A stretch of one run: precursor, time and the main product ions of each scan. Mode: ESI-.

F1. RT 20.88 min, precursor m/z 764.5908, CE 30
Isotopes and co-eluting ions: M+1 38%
-----
1) '241.2175': 12
2) '255.2331': 100
3) '329.2486': 15
4) '466.3311': 7
-----

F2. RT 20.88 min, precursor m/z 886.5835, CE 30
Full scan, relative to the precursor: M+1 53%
-----
1) '112.9867': 100
-----

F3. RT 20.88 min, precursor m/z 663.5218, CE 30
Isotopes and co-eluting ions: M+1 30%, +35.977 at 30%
-----
1) '60.9654': 19
2) '220.0486': 24
3) '227.9197': 23
4) '241.2180': 78
5) '242.2209': 100
6) '332.0582': 20
7) '386.9080': 22
8) '492.8259': 21
9) '515.4979': 20
10) '516.8280': 20
-----

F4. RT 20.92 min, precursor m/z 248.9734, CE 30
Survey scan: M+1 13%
-----
1) '103.9213': 1
2) '204.9732': 1
3) '248.9734': 100
-----

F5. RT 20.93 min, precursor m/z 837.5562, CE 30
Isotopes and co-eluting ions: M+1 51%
-----
1) '78.9593': 18
2) '152.9967': 38
3) '223.0017': 20
4) '241.0123': 82
5) '255.2331': 92
6) '283.2643': 100
7) '297.0383': 18
8) '419.2572': 35
9) '581.3103': 23
10) '837.5562': 26
-----

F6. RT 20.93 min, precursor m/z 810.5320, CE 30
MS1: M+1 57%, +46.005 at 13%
-----
1) '279.2330': 100
2) '281.2485': 9
3) '283.2642': 39
-----

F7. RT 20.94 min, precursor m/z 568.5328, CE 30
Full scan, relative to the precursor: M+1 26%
-----
1) '57.9524': 8
2) '68.8472': 100
3) '68.8492': 13
4) '75.9849': 8
5) '97.2605': 44
6) '111.8705': 8
7) '232.5664': 8
8) '280.4948': 9
9) '320.4416': 8
10) '341.4313': 8
-----

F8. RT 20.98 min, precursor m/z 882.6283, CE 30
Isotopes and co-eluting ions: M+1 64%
-----
1) '242.2838': 5
2) '255.2330': 56
3) '281.2490': 5
4) '283.2639': 9
5) '331.2644': 20
6) '333.2800': 6
7) '359.2958': 100
8) '360.3004': 6
9) '434.1561': 5
10) '730.5275': 5
-----

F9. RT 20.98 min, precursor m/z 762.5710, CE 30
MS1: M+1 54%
-----
1) '255.2331': 100
2) '464.3147': 6
-----

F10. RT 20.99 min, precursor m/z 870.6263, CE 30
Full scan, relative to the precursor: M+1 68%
-----
1) '267.2330': 7
2) '279.2331': 51
3) '281.2486': 100
4) '293.2497': 8
5) '295.2647': 26
6) '307.2641': 71
7) '321.2805': 63
8) '323.2968': 10
9) '686.7048': 7
10) '862.7434': 7
-----

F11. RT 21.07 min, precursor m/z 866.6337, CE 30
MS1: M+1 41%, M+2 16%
-----
1) '285.2585': 7
2) '329.2488': 100
3) '330.2521': 6
4) '357.2799': 7
5) '476.3513': 5
6) '494.3618': 15
-----

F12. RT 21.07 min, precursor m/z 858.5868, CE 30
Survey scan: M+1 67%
-----
1) '112.9867': 100
-----

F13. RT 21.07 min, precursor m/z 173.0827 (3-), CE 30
-----
1) '57.0343': 8
2) '59.0137': 13
3) '85.0300': 20
4) '87.0094': 13
5) '111.0462': 12
6) '111.0826': 69
7) '129.0567': 17
8) '129.0931': 11
9) '155.0359': 14
10) '173.0826': 100
-----

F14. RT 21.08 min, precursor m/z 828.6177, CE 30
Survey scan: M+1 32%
-----
1) '103.0798': 4
2) '305.2493': 51
3) '319.2645': 100
4) '456.9109': 4
5) '478.9227': 4
-----

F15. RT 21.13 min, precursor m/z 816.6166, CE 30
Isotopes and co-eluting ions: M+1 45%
-----
1) '281.2487': 100
2) '492.3466': 7
-----

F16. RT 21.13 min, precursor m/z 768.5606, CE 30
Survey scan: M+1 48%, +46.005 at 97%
-----
1) '140.0128': 10
2) '255.2332': 10
3) '279.2327': 6
4) '281.2484': 11
5) '283.2642': 43
6) '305.2488': 100
7) '307.2641': 8
8) '333.2807': 6
-----

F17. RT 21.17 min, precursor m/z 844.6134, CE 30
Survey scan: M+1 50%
-----
1) '168.0441': 9
2) '255.2334': 61
3) '267.2328': 22
4) '269.2486': 28
5) '281.2489': 100
6) '283.2641': 12
7) '293.2482': 38
8) '295.2643': 68
9) '307.2644': 66
10) '321.2798': 67
-----

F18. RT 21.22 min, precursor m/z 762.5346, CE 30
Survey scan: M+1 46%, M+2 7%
-----
1) '78.9593': 23
2) '152.9967': 49
3) '255.2331': 78
4) '283.2643': 100
5) '391.2255': 4
6) '419.2573': 18
7) '437.2680': 10
-----

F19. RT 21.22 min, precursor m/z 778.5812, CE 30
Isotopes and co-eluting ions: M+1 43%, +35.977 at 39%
-----
1) '168.0439': 6
2) '255.2332': 5
3) '329.2489': 15
4) '330.2524': 7
5) '331.2653': 10
6) '357.2802': 100
7) '420.2889': 5
8) '438.2994': 14
9) '718.5963': 4
-----

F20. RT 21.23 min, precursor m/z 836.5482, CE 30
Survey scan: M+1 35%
-----
1) '268.2230': 4
2) '281.2486': 8
3) '283.2641': 41
4) '305.2489': 100
-----

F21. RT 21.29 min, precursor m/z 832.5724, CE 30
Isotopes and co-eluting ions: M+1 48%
-----
1) '112.9867': 100
2) '255.2331': 15
3) '269.2481': 7
4) '281.2487': 6
5) '309.2784': 7
-----

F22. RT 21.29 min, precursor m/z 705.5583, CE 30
-----
1) '255.2330': 100
2) '256.2365': 74
3) '467.3337': 5
-----

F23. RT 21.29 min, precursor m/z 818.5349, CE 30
-----
1) '255.2332': 32
2) '259.2429': 6
3) '267.2329': 7
4) '281.2491': 32
5) '283.2642': 6
6) '295.2645': 18
7) '303.2332': 100
8) '307.2644': 19
9) '308.2681': 20
10) '464.3146': 18
-----

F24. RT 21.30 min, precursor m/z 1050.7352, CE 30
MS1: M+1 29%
-----
1) '89.0250': 28
2) '101.0254': 41
3) '113.0256': 30
4) '161.0462': 43
5) '179.0570': 26
6) '420.3849': 100
7) '481.4941': 19
8) '483.3081': 19
9) '686.7715': 19
10) '772.2712': 20
-----

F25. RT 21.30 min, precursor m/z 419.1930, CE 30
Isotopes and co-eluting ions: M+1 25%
-----
1) '65.0394': 75
2) '87.0094': 68
3) '253.3191': 68
4) '275.0105': 100
5) '310.9680': 75
6) '345.7026': 68
7) '358.9579': 67
8) '396.4003': 82
9) '396.9156': 66
-----

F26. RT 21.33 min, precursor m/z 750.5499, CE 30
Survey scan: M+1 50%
-----
1) '140.0127': 5
2) '196.0386': 4
3) '259.2430': 11
4) '303.2330': 100
5) '304.2364': 4
6) '446.3044': 7
7) '464.3148': 17
-----

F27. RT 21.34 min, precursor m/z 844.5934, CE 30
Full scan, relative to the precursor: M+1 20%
-----
1) '196.0388': 19
2) '279.2328': 81
3) '281.2491': 21
4) '283.2431': 29
5) '293.2484': 30
6) '295.2645': 20
7) '297.2798': 23
8) '327.2336': 60
9) '329.2492': 36
10) '337.3111': 100
-----

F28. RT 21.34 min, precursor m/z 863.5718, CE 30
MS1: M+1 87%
-----
1) '93.0236': 24
2) '94.9921': 24
3) '102.9836': 24
4) '241.0124': 41
5) '281.2486': 100
6) '283.2639': 37
7) '325.8735': 26
8) '355.1485': 25
9) '366.6568': 23
-----

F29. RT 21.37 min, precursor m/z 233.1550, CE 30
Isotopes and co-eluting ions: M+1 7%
-----
1) '83.0507': 2
2) '233.1549': 100
-----

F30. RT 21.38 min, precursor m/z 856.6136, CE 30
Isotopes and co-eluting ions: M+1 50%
-----
1) '168.0437': 8
2) '283.2641': 48
3) '305.2487': 100
-----

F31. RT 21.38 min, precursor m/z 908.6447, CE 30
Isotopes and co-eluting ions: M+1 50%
-----
1) '224.0697': 6
2) '283.2641': 53
3) '303.2337': 35
4) '337.3115': 19
5) '357.2803': 100
-----

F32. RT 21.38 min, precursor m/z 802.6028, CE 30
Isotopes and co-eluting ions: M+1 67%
-----
1) '78.9593': 11
2) '152.9966': 13
3) '255.2332': 5
4) '281.2486': 100
5) '297.2798': 18
-----

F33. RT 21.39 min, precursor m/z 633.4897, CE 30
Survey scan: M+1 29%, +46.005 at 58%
-----
1) '78.9593': 22
2) '325.2964': 6
3) '362.6996': 5
4) '377.2467': 100
5) '485.1939': 6
6) '517.2859': 5
-----

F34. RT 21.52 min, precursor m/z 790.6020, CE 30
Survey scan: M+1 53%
-----
1) '253.2174': 24
2) '255.2331': 93
3) '281.2487': 100
4) '466.3310': 8
5) '492.3470': 5
-----

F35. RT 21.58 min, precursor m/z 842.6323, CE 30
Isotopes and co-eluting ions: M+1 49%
-----
1) '307.2639': 6
2) '333.2802': 100
3) '334.2838': 8
4) '466.3305': 6
-----

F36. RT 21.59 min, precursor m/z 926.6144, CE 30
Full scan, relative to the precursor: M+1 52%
-----
1) '112.9867': 100
-----

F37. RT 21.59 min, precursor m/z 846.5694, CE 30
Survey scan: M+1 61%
-----
1) '285.2584': 6
2) '329.2487': 100
3) '330.2520': 4
4) '448.3225': 4
5) '466.3305': 17
-----

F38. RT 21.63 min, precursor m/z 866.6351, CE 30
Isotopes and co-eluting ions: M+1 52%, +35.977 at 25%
-----
1) '78.9595': 12
2) '152.9969': 25
3) '283.2643': 29
4) '301.2173': 7
5) '359.2959': 100
6) '360.2991': 5
-----

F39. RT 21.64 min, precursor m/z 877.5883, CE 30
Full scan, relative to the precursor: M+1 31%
-----
1) '78.9593': 25
2) '152.9966': 34
3) '223.0014': 29
4) '241.0124': 100
5) '281.2483': 11
6) '283.2644': 93
7) '295.2646': 88
8) '419.2566': 21
9) '581.3080': 10
10) '877.5856': 40
-----

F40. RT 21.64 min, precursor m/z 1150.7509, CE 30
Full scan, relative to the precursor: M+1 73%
-----
1) '89.0250': 64
2) '101.0254': 65
3) '113.0256': 49
4) '118.0538': 10
5) '119.0359': 34
6) '143.0357': 41
7) '161.0464': 47
8) '179.0567': 55
9) '221.0670': 100
10) '618.5850': 35
-----

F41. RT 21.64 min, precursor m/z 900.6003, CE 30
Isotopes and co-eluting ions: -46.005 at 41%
-----
1) '112.9867': 100
-----

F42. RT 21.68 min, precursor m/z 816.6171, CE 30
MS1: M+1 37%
-----
1) '279.2330': 100
2) '281.2487': 35
3) '307.2643': 44
4) '494.3623': 8
-----

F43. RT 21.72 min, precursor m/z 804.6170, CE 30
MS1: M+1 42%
-----
1) '255.2332': 14
2) '281.2487': 100
3) '282.2519': 7
4) '295.2639': 7
5) '480.3479': 5
-----

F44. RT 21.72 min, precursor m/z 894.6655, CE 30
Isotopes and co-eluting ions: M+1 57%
-----
1) '281.2481': 6
2) '359.2958': 100
3) '360.2996': 7
4) '492.3457': 10
-----

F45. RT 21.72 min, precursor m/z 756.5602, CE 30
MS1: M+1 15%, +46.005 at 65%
-----
1) '176.9601': 10
2) '278.2530': 8
3) '279.2328': 100
4) '281.2487': 37
5) '283.2642': 39
6) '293.2483': 79
7) '295.2641': 15
8) '297.2798': 30
9) '307.2645': 15
10) '445.3035': 8
-----

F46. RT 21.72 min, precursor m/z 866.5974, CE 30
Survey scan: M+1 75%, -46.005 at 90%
-----
1) '78.9593': 21
2) '152.9967': 56
3) '283.2643': 100
4) '284.2677': 8
5) '329.2481': 5
6) '359.2956': 46
7) '419.2573': 17
8) '437.2678': 9
-----

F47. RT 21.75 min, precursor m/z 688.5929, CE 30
-----
1) '52.0392': 61
2) '62.0528': 60
3) '71.0902': 60
4) '88.1003': 62
5) '152.9970': 83
6) '179.8674': 64
7) '203.8920': 62
8) '255.2329': 100
9) '269.2487': 79
10) '537.4567': 61
-----

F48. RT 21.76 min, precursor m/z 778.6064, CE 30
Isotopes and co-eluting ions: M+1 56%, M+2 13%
-----
1) '255.2331': 100
2) '256.2361': 4
3) '269.2485': 85
4) '329.2487': 22
5) '333.2807': 6
6) '448.3203': 6
7) '466.3307': 11
8) '480.3461': 6
-----

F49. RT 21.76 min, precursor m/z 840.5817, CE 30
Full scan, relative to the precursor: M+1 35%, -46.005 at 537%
-----
1) '78.9594': 27
2) '96.9705': 4
3) '152.9967': 59
4) '283.2644': 100
5) '305.2488': 14
6) '333.2805': 30
7) '419.2563': 11
8) '437.2664': 6
-----

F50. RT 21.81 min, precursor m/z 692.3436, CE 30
-----
1) '127.0020': 4
2) '305.0078': 4
3) '367.3586': 100
4) '502.2564': 4
-----

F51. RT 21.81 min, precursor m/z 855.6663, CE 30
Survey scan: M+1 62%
-----
1) '78.9594': 33
2) '168.0439': 100
3) '795.6431': 83
4) '796.6464': 16
-----

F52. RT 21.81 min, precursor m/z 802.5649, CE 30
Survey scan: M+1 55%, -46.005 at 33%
-----
1) '78.9594': 37
2) '152.9967': 73
3) '267.2325': 17
4) '281.2486': 87
5) '283.2643': 100
6) '295.2644': 44
7) '297.2799': 18
8) '419.2567': 18
9) '437.2684': 10
10) '478.3309': 6
-----

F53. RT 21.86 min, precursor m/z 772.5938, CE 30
-----
1) '168.0440': 5
2) '281.2486': 100
3) '282.2522': 6
4) '283.2644': 36
-----

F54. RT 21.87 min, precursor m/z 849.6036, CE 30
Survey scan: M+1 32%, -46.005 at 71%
-----
1) '61.9882': 100
2) '273.1130': 11
3) '281.2481': 10
-----

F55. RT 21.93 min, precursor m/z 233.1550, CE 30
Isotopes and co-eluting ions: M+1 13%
-----
1) '83.0507': 2
2) '233.1549': 100
-----

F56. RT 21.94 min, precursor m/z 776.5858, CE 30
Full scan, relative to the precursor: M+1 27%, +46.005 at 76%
-----
1) '241.2182': 5
2) '253.2173': 4
3) '255.2332': 100
4) '329.2478': 5
5) '464.3151': 4
6) '478.3293': 6
7) '522.7913': 5
-----

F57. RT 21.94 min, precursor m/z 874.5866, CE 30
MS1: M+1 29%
-----
1) '87.0094': 5
2) '112.9867': 100
-----

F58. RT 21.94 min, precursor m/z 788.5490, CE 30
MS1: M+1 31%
-----
1) '68.0916': 14
2) '78.9592': 20
3) '109.0648': 16
4) '152.9966': 72
5) '283.2642': 100
6) '419.2573': 18
7) '473.4088': 17
8) '533.2132': 16
9) '545.2629': 14
10) '596.0561': 14
-----

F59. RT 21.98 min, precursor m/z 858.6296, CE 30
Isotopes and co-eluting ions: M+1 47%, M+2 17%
-----
1) '78.9593': 7
2) '168.0439': 12
3) '255.2331': 20
4) '281.2487': 29
5) '283.2643': 37
6) '307.2644': 100
7) '308.2680': 6
8) '309.2803': 14
9) '335.2957': 19
10) '798.6522': 4
-----

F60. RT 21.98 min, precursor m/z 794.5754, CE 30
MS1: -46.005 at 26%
-----
1) '266.8702': 21
2) '283.2642': 25
3) '305.2484': 19
4) '313.9585': 21
5) '331.2642': 100
6) '348.9983': 25
7) '369.9691': 19
8) '417.1201': 24
9) '540.6185': 19
10) '739.3416': 20
-----

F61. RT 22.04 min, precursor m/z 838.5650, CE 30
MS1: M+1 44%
-----
1) '253.2171': 5
2) '281.2486': 100
3) '309.2799': 50
-----

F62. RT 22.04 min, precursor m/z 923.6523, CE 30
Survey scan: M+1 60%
-----
1) '112.9867': 100
2) '795.6405': 9
-----

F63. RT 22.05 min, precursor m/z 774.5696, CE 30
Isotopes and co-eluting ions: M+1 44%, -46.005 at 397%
-----
1) '78.9594': 30
2) '405.2777': 100
3) '423.2887': 17
-----

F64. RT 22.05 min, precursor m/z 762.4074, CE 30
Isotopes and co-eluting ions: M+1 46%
-----
1) '77.0868': 79
2) '85.1146': 75
3) '96.0065': 83
4) '110.9650': 90
5) '255.7536': 93
6) '382.3588': 84
7) '663.5330': 86
8) '690.4830': 100
9) '735.3073': 95
-----

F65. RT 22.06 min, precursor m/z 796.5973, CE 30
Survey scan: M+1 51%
-----
1) '78.9593': 28
2) '168.0437': 62
3) '253.2172': 34
4) '255.2330': 34
5) '279.2332': 28
6) '281.2487': 100
7) '283.2647': 21
8) '307.2636': 9
9) '335.2957': 56
10) '363.3275': 11
-----

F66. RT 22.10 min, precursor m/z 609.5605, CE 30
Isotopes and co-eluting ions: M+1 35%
-----
1) '51.0600': 97
2) '58.0304': 98
3) '59.0269': 99
4) '167.1003': 95
5) '321.2135': 100
6) '356.7940': 92
-----

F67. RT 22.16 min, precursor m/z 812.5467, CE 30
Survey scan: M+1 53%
-----
1) '255.2334': 11
2) '281.2487': 100
3) '283.2643': 33
4) '309.2802': 13
-----

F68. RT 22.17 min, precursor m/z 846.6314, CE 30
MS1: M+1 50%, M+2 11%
-----
1) '112.9868': 6
2) '168.0438': 7
3) '227.9334': 7
4) '255.2328': 9
5) '269.2484': 100
6) '281.2486': 71
7) '297.2797': 26
8) '303.2334': 7
9) '309.2802': 42
10) '359.2961': 25
-----

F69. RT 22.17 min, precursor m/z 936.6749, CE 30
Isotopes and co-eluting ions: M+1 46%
-----
1) '279.2331': 6
2) '281.2487': 100
3) '282.2516': 6
4) '387.3271': 38
-----

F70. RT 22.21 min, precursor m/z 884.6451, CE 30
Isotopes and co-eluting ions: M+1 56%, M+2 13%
-----
1) '168.0435': 4
2) '255.2330': 100
3) '283.2643': 12
4) '333.2802': 26
5) '361.3113': 96
6) '362.3156': 4
-----

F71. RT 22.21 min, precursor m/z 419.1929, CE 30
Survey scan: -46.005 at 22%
-----
1) '72.0764': 47
2) '72.9848': 46
3) '87.0094': 100
4) '99.0462': 45
5) '201.8382': 44
6) '302.7257': 53
7) '409.3644': 46
-----

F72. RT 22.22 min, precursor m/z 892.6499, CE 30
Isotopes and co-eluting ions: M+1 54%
-----
1) '78.9594': 16
2) '152.9966': 9
3) '283.2431': 71
4) '303.2332': 41
5) '327.2336': 100
6) '365.3427': 13
7) '504.3815': 17
8) '522.3927': 53
9) '555.5103': 10
10) '737.5263': 10
-----

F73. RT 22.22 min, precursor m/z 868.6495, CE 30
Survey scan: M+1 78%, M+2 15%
-----
1) '331.2644': 100
2) '359.2957': 21
3) '494.3618': 13
-----

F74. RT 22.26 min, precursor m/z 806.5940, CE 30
-----
1) '168.0438': 8
2) '255.2331': 100
3) '281.2483': 9
4) '283.2644': 42
5) '359.2958': 93
6) '464.3135': 7
-----

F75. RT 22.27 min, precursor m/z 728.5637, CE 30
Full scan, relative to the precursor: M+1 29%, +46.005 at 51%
-----
1) '95.0601': 6
2) '171.0142': 6
3) '263.9009': 6
4) '279.2326': 53
5) '305.1401': 7
6) '307.2644': 100
7) '430.4314': 7
8) '446.3685': 7
9) '537.2042': 7
10) '624.8854': 7
-----

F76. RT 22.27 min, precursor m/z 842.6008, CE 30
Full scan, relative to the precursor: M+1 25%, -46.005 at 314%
-----
1) '68.9524': 32
2) '78.9594': 37
3) '96.9610': 6
4) '152.9967': 75
5) '281.2485': 56
6) '309.2797': 5
7) '337.3113': 100
8) '473.0516': 5
9) '473.3042': 9
10) '491.3158': 7
-----

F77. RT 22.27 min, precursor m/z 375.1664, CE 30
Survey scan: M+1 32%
-----
1) '58.9369': 56
2) '87.0095': 86
3) '97.0305': 100
4) '143.9803': 70
5) '160.0897': 61
6) '229.0089': 56
7) '287.7690': 71
8) '292.2964': 76
9) '313.9136': 76
10) '341.2592': 79
-----

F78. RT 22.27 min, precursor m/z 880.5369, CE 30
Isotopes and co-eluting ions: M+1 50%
-----
1) '112.9867': 5
2) '252.1077': 5
3) '274.9343': 5
4) '281.2487': 100
5) '283.2643': 39
6) '370.7988': 5
7) '632.0013': 5
8) '822.2625': 5
9) '834.5273': 6
10) '847.3615': 5
-----

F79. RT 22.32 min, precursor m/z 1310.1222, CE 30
-----
1) '140.0127': 5
2) '281.2486': 100
3) '282.2523': 34
4) '283.2644': 38
5) '284.2673': 7
6) '366.3181': 5
7) '475.5157': 5
8) '480.3072': 4
9) '481.1162': 5
10) '524.3021': 5
-----

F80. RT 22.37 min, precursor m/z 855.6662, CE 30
-----
1) '78.9594': 26
2) '168.0439': 100
3) '795.6436': 72
4) '796.6463': 6
-----

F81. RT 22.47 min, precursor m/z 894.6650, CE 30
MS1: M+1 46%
-----
1) '78.9593': 4
2) '259.2437': 6
3) '303.2333': 100
4) '357.2802': 84
5) '389.3433': 5
6) '494.3613': 13
7) '548.4067': 22
-----

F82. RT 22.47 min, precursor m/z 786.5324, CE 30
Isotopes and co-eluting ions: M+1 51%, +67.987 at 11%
-----
1) '255.2332': 100
2) '283.2643': 30
-----

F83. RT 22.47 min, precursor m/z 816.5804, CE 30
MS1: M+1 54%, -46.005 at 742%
-----
1) '78.9593': 37
2) '152.9967': 66
3) '255.2331': 32
4) '281.2490': 8
5) '283.2649': 28
6) '309.2803': 100
7) '337.3116': 66
8) '464.3148': 6
9) '473.3033': 9
10) '491.3153': 6
-----

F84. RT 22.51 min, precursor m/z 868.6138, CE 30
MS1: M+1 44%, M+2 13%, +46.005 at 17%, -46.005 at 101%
-----
1) '78.9594': 40
2) '112.9867': 5
3) '152.9967': 68
4) '281.2488': 38
5) '303.2328': 12
6) '304.2361': 5
7) '331.2643': 28
8) '363.3272': 100
9) '391.3589': 18
10) '499.3199': 15
-----

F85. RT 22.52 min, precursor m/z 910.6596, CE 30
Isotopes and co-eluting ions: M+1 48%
-----
1) '168.0441': 6
2) '255.2334': 6
3) '283.2644': 40
4) '359.2959': 100
5) '360.2994': 9
-----

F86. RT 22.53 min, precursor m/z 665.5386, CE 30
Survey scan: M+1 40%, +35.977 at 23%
-----
1) '63.0319': 84
2) '82.9608': 77
3) '93.1007': 80
4) '95.1176': 79
5) '131.9316': 85
6) '224.7417': 81
7) '342.9791': 90
8) '540.5638': 89
9) '579.4852': 88
10) '616.9886': 100
-----

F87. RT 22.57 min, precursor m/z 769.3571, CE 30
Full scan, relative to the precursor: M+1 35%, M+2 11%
-----
1) '61.9882': 100
-----

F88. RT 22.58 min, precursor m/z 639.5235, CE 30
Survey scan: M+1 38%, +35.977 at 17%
-----
1) '78.9581': 75
2) '80.0664': 75
3) '106.9149': 87
4) '238.1229': 84
5) '428.7077': 81
6) '481.9063': 77
7) '512.9238': 100
8) '515.1862': 88
9) '537.2062': 79
10) '594.0052': 78
-----

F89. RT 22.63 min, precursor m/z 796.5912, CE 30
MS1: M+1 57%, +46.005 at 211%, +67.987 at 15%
-----
1) '140.0127': 7
2) '255.2328': 11
3) '279.2332': 20
4) '281.2483': 18
5) '283.2645': 38
6) '333.2802': 100
7) '361.3114': 16
-----

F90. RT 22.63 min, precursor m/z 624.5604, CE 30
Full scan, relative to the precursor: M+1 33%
-----
1) '50.9013': 84
2) '61.9882': 81
3) '153.1903': 91
4) '160.0398': 81
5) '161.0602': 95
6) '181.9023': 83
7) '198.2085': 87
8) '247.2058': 95
9) '322.3113': 88
10) '356.8376': 100
-----

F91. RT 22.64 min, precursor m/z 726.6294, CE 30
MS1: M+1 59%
-----
1) '71.0139': 18
2) '101.0254': 14
3) '299.2010': 10
4) '364.3605': 34
5) '365.3424': 100
6) '406.3701': 14
7) '408.3833': 19
8) '420.3852': 74
9) '594.1394': 10
10) '680.6212': 18
-----

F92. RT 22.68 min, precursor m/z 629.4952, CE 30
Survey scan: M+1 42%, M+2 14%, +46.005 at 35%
-----
1) '79.0933': 85
2) '91.9688': 79
3) '117.9119': 83
4) '227.8075': 100
-----

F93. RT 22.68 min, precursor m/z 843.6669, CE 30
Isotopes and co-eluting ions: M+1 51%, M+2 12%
-----
1) '78.9594': 37
2) '152.9967': 5
3) '168.0439': 100
4) '281.2485': 6
5) '309.2799': 5
6) '783.6434': 85
7) '784.6471': 10
-----

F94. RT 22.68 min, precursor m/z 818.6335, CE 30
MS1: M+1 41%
-----
1) '78.9594': 11
2) '152.9968': 11
3) '227.2024': 9
4) '255.2332': 100
5) '281.2491': 40
6) '282.2522': 25
7) '309.2802': 21
8) '311.2955': 7
9) '312.2993': 12
10) '520.3766': 5
-----

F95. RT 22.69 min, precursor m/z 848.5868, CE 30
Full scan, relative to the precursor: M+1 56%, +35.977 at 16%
-----
1) '281.2489': 26
2) '295.2639': 7
3) '296.2679': 6
4) '309.2796': 5
5) '331.2646': 100
6) '332.2679': 5
7) '359.2955': 5
8) '387.3273': 6
9) '448.3185': 4
10) '466.3311': 9
-----

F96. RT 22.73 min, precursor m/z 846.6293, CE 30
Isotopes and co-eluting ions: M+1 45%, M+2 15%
-----
1) '78.9593': 13
2) '168.0439': 28
3) '224.0697': 7
4) '255.2329': 8
5) '281.2487': 100
6) '283.2647': 37
7) '295.2645': 94
8) '297.2802': 36
9) '323.2956': 10
10) '786.6548': 13
-----

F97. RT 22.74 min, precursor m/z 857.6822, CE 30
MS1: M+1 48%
-----
1) '78.9594': 37
2) '99.9786': 5
3) '168.0439': 100
4) '212.1346': 4
5) '438.1299': 5
6) '486.7036': 4
7) '491.8104': 5
8) '580.0219': 4
9) '701.9639': 5
10) '797.6594': 91
-----

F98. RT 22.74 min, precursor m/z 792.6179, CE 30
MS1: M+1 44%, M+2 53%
-----
1) '255.2332': 100
2) '494.3620': 5
-----

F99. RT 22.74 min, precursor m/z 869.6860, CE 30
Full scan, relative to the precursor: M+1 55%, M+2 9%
-----
1) '78.9594': 53
2) '152.9968': 25
3) '168.0439': 100
4) '281.2486': 8
5) '303.2328': 56
6) '304.2368': 56
7) '364.3297': 8
8) '365.3430': 11
9) '809.6600': 77
10) '810.6615': 11
-----

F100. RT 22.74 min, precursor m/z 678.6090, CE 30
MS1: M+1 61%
-----
1) '58.9362': 81
2) '144.9578': 80
3) '167.9798': 88
4) '240.8677': 94
5) '280.1234': 85
6) '289.2253': 83
7) '329.2634': 89
8) '350.0253': 100
9) '352.9561': 89
10) '387.3292': 85
-----

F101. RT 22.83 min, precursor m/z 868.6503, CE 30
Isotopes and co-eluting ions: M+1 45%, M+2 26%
-----
1) '78.9593': 4
2) '152.9966': 5
3) '168.0439': 4
4) '259.2429': 6
5) '303.2332': 100
6) '365.3425': 5
7) '504.3822': 4
8) '522.3934': 13
-----

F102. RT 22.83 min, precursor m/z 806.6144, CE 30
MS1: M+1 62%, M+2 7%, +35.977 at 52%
-----
1) '255.2329': 15
2) '357.2802': 100
3) '448.3214': 4
4) '466.3307': 11
-----

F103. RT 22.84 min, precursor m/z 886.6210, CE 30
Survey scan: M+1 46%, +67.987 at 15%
-----
1) '69.9001': 4
2) '69.9018': 4
3) '112.9867': 100
-----

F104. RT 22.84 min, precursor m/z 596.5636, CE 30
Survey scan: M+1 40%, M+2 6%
-----
1) '124.9047': 64
2) '143.8882': 84
3) '175.8932': 78
4) '192.2340': 79
5) '293.2221': 100
6) '316.0044': 91
7) '448.0049': 84
8) '494.9505': 83
9) '507.8352': 80
-----

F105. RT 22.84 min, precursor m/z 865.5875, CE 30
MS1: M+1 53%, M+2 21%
-----
1) '78.9594': 7
2) '152.9967': 21
3) '223.0018': 8
4) '241.0125': 56
5) '283.2645': 100
6) '297.0374': 9
7) '331.2655': 8
8) '419.2576': 21
9) '581.3105': 12
10) '865.5932': 7
-----

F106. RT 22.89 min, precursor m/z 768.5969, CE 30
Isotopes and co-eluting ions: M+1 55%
-----
1) '61.9882': 4
2) '63.0310': 4
3) '89.9510': 4
4) '110.0694': 4
5) '316.2336': 4
6) '333.2800': 39
7) '347.2960': 100
8) '438.2998': 15
9) '546.8829': 4
-----

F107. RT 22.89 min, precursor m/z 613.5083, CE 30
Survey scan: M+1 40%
-----
1) '67.0036': 76
2) '177.1527': 73
3) '258.2060': 89
4) '308.3783': 75
5) '344.3434': 77
6) '350.9191': 79
7) '423.7208': 78
8) '473.6819': 76
9) '519.8934': 100
10) '593.1833': 97
-----

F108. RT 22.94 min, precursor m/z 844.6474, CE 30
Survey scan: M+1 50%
-----
1) '78.9593': 5
2) '168.0439': 13
3) '255.2333': 18
4) '281.2482': 6
5) '309.2800': 7
6) '335.2959': 100
7) '784.6448': 11
-----

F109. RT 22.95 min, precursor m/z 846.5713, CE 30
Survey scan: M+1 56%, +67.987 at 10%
-----
1) '168.0441': 10
2) '255.2333': 9
3) '281.2483': 12
4) '283.2643': 8
5) '295.2643': 10
6) '303.2332': 100
7) '335.2957': 49
8) '336.2998': 44
9) '586.1460': 6
10) '744.4045': 6
-----

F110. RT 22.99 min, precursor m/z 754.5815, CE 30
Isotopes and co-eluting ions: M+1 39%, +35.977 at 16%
-----
1) '253.2174': 4
2) '281.2486': 35
3) '305.2488': 100
4) '309.2801': 63
5) '335.2959': 14
6) '466.3294': 14
7) '624.1107': 4
-----

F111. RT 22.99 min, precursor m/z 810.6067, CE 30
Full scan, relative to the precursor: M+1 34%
-----
1) '267.2325': 45
2) '281.2488': 100
3) '349.3115': 13
4) '385.2672': 12
5) '459.8570': 12
6) '611.3071': 13
7) '632.5522': 13
8) '676.3420': 14
9) '743.4846': 14
10) '774.4532': 12
-----

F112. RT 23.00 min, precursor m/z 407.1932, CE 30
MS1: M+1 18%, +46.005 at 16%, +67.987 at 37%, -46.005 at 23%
-----
1) '69.0221': 100
2) '87.0096': 13
3) '95.0512': 14
4) '115.9854': 12
5) '148.8528': 14
6) '217.7805': 11
-----

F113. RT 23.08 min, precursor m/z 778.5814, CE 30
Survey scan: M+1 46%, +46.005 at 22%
-----
1) '71.0592': 6
2) '255.2325': 5
3) '259.2430': 7
4) '303.2333': 100
5) '327.6632': 4
6) '492.3461': 9
-----

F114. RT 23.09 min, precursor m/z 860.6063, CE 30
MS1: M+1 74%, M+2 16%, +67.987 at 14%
-----
1) '112.9867': 100
2) '255.2332': 6
-----

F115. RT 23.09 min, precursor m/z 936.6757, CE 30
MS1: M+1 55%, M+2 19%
-----
1) '168.0439': 7
2) '259.2426': 8
3) '303.2332': 100
4) '365.3430': 52
5) '366.3460': 4
-----

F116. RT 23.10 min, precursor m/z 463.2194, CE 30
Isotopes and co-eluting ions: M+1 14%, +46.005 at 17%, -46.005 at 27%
-----
1) '57.0343': 21
2) '69.0580': 100
3) '69.0601': 35
4) '97.0668': 14
5) '113.0617': 19
6) '213.9366': 15
7) '254.0170': 15
8) '273.1338': 14
9) '327.3033': 14
10) '404.3343': 16
-----

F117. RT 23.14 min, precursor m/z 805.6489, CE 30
-----
1) '123.1635': 74
2) '168.0437': 100
3) '225.8192': 73
4) '277.8763': 79
5) '281.2488': 78
6) '357.3416': 75
7) '601.1045': 74
8) '655.4045': 80
9) '702.6882': 90
10) '753.9373': 78
-----

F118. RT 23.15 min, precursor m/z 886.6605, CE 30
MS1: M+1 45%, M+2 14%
-----
1) '112.9867': 22
2) '168.0438': 6
3) '224.0701': 6
4) '227.2020': 6
5) '253.2173': 17
6) '281.2488': 100
7) '309.2802': 59
8) '337.3116': 59
9) '365.3431': 6
-----

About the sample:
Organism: Homo sapiens
MS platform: Thermo Q Exactive Orbitrap
This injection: extract: methanol/MTBE/water lipid extraction (upper MTBE phase); strain: MiaPaCa-2; material: pancreatic cancer cells; chromatography: Reversed phase; Cadenza CD-C18 HPLC column (3.0 μm) 2.0 mm i.d. x 150 mm length (Imtakt, CD025)
Study: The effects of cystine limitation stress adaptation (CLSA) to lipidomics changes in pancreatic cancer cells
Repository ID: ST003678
